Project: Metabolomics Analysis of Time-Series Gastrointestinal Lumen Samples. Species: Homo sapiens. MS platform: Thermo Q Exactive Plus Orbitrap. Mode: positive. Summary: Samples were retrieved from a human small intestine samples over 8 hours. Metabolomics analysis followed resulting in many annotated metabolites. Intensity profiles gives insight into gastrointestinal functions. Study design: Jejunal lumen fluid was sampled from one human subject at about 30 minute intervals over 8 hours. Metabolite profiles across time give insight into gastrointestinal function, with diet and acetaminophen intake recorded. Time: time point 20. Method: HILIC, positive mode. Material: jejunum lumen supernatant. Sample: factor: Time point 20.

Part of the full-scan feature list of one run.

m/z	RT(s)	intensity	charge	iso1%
80.0496	464	2.2e5	-	-
158.0677	465	6.3e5	-	-
69.0450	465	2.1e5	-	-
70.0654	466	2.2e6	-	-
90.9769	466	9.5e5	-	-
226.0460	466	3.0e5	-	-
88.1123	467	7.2e5	-	-
215.1397	467	5.6e5	-	-
80.1312	468	2.3e6	-	-
64.0161	468	1.0e6	-	-
122.1086	468	8.2e5	-	-
146.0928	468	1.7e5	-	-
72.0810	468	1.3e6	-	-
214.0310	468	4.0e5	-	-
165.1217	468	2.4e5	-	-
182.0818	469	5.4e5	-	-
180.0497	469	2.1e6	-	-
77.1092	469	6.9e5	-	-
189.1240	470	5.9e5	-	-
233.1504	470	2.8e5	-	-
97.0763	470	1.7e5	-	-
238.0884	470	2.9e5	-	-
214.0711	470	2.0e5	-	-
64.0161	471	2.1e6	1	2
203.1396	471	4.8e5	-	-
140.0686	471	4.8e5	-	-
160.0349	471	4.0e5	-	-
255.1015	471	3.6e5	-	-
146.1180	471	2.9e5	-	-
162.1129	471	1.9e6	1	10
218.1521	471	4.9e5	1	9
166.1288	471	2.2e5	-	-
164.1255	471	1.7e5	-	-
294.9398	471	2.1e6	1	6
430.9149	471	2.1e6	1	7
70.0654	471	1.9e6	-	-
170.1008	471	1.8e6	-	-
167.0788	471	5.7e5	-	-
306.0760	471	4.6e5	-	-
135.1019	472	7.5e5	1	5
162.0507	472	4.3e5	-	-
185.1152	472	2.8e5	-	-
304.0599	472	2.7e5	-	-
157.0840	472	2.4e5	-	-
173.0789	472	4.0e5	-	-
220.1678	472	3.0e5	-	-
64.0160	473	2.0e6	-	-
118.0654	473	1.8e6	-	-
165.1252	473	3.3e5	-	-
498.9025	473	1.4e6	-	-
141.1390	473	1.4e6	-	-
770.8528	473	6.8e5	-	-
838.8408	473	6.3e5	1	22
668.8715	473	2.7e5	-	-
217.1054	473	1.6e5	-	-
72.0810	474	1.4e6	-	-
566.8902	474	1.0e6	-	-
702.8653	474	8.1e5	1	15
634.8779	474	7.4e5	-	-
219.1345	474	4.4e5	-	-
124.1183	474	3.3e5	-	-
872.8338	474	3.2e5	-	-
736.8588	474	3.1e5	-	-
205.0688	474	2.7e5	-	-
125.1306	474	2.4e5	-	-
105.0450	475	1.6e5	-	-
88.0759	475	2.2e6	-	-
277.0904	475	8.7e5	1	12
804.8464	475	3.1e5	-	-
103.1313	476	1.8e5	-	-
558.2406	476	3.2e5	1	38
580.2224	476	1.6e5	-	-
100.1123	477	8.9e5	-	-
214.0669	477	1.8e5	-	-
114.0917	477	1.3e6	-	-
214.0361	477	3.2e5	1	15
183.1690	477	2.7e5	-	-
116.0709	478	2.0e6	-	-
259.0932	478	8.0e5	-	-
118.0654	478	2.2e6	-	-
134.1179	478	9.6e5	-	-
262.0387	478	3.5e5	-	-
214.1092	478	2.4e5	-	-
334.1986	478	1.6e5	-	-
243.1343	478	1.6e5	-	-
182.1658	479	2.3e6	-	-
72.0810	479	2.1e6	-	-
145.1703	479	1.5e6	-	-
117.1389	479	1.3e6	-	-
167.1548	479	1.2e6	1	13
100.1123	479	1.1e6	-	-
141.0662	479	9.2e5	-	-
143.1547	479	8.3e5	-	-
156.1500	479	4.8e5	1	7
169.1704	479	4.0e5	-	-
310.1769	479	3.5e5	1	12
75.0936	479	2.9e5	-	-
383.1170	479	2.9e5	-	-
219.0274	479	1.7e5	-	-
77.0388	479	1.6e6	-	-
271.0409	479	3.8e5	-	-
225.0353	479	3.8e5	-	-
98.0967	480	6.2e5	-	-
295.1298	480	3.9e5	-	-
332.1825	480	1.7e5	-	-
214.1468	480	5.7e5	-	-
260.1520	480	2.1e5	-	-
96.0810	481	6.2e5	-	-
216.9234	481	2.6e5	-	-
118.0867	481	2.2e6	-	-
141.1390	481	1.8e6	1	10
145.1703	481	1.5e6	1	11
114.0917	481	1.5e6	1	9
219.1345	481	1.0e6	1	8
140.1267	481	5.7e5	-	-
212.2127	481	2.8e5	-	-
97.0763	481	2.8e5	-	-
320.1826	481	2.4e5	-	-
210.1972	482	1.9e6	1	13
247.1297	482	2.6e5	-	-
122.0815	482	2.6e5	-	-
494.8127	482	2.2e5	-	-
289.0415	482	1.9e5	-	-
184.1814	482	2.0e6	1	12
261.1452	482	7.5e5	1	11
214.0309	482	5.6e5	1	9
114.1110	482	4.3e5	-	-
245.0777	482	3.4e5	-	-
217.0826	482	2.7e5	-	-
261.0467	482	1.9e5	-	-
187.1083	483	2.0e6	1	8
175.1082	483	1.1e6	-	-
197.0902	483	2.4e5	-	-
214.1436	483	2.4e5	-	-
157.1340	483	3.4e5	-	-
294.1459	483	2.3e5	-	-
352.1514	483	1.9e5	-	-
429.2356	483	1.8e5	-	-
344.1825	483	1.7e5	-	-
185.1654	484	4.7e5	-	-
219.0723	485	2.4e5	-	-
92.0372	485	1.7e5	-	-
80.9481	486	1.7e5	-	-
77.0388	486	1.4e6	-	-
214.1501	486	4.4e5	-	-
159.1496	486	2.2e5	-	-
245.0751	486	1.8e5	-	-
112.0953	486	3.9e5	-	-
247.1298	486	2.4e5	-	-
283.1294	486	2.1e5	-	-
260.1613	487	4.4e5	-	-
349.1115	487	3.5e5	-	-
318.1668	487	2.3e5	-	-
276.1563	487	3.8e5	-	-
303.1673	487	3.4e5	-	-
86.0966	487	1.7e5	-	-
102.1281	488	2.3e6	-	-
581.2076	488	6.9e5	1	27
214.0676	488	1.7e5	-	-
265.1224	488	1.6e5	-	-
320.1825	489	5.7e5	1	16
98.0967	489	4.4e5	-	-
263.0985	489	2.3e5	-	-
241.1164	489	1.7e5	-	-
342.1647	489	1.6e5	-	-
219.1345	490	1.3e6	1	11
239.1034	490	2.1e5	-	-
290.1720	490	2.0e5	-	-
176.0412	491	4.5e5	-	-
144.1387	491	3.1e5	-	-
179.0599	491	2.9e5	-	-
136.0485	492	2.1e6	1	5
288.1479	492	1.8e6	-	-
269.1847	492	1.8e6	-	-
139.0673	492	1.4e6	-	-
285.1290	492	1.3e6	-	-
170.0330	492	4.6e5	-	-
291.1667	492	4.5e5	-	-
119.0688	492	2.5e5	-	-
246.1456	492	7.3e5	1	15
133.0742	492	6.6e5	-	-
136.0931	492	4.6e5	-	-
214.1444	492	4.4e5	-	-
348.1775	492	3.5e5	-	-
173.0520	492	3.1e5	-	-
642.3740	492	2.1e5	-	-
114.0665	492	2.1e5	-	-
134.0897	492	2.0e5	-	-
234.1093	492	1.9e5	-	-
118.0865	493	2.3e6	-	-
268.1276	493	5.7e5	-	-
217.1300	493	4.4e5	-	-
134.0192	493	3.2e5	-	-
283.1296	493	3.0e5	-	-
342.1569	493	2.3e5	-	-
303.1461	493	2.1e5	-	-
205.1189	493	1.6e6	1	6
335.0958	493	9.0e5	1	13
138.0442	493	7.0e5	-	-
260.1613	493	6.5e5	-	-
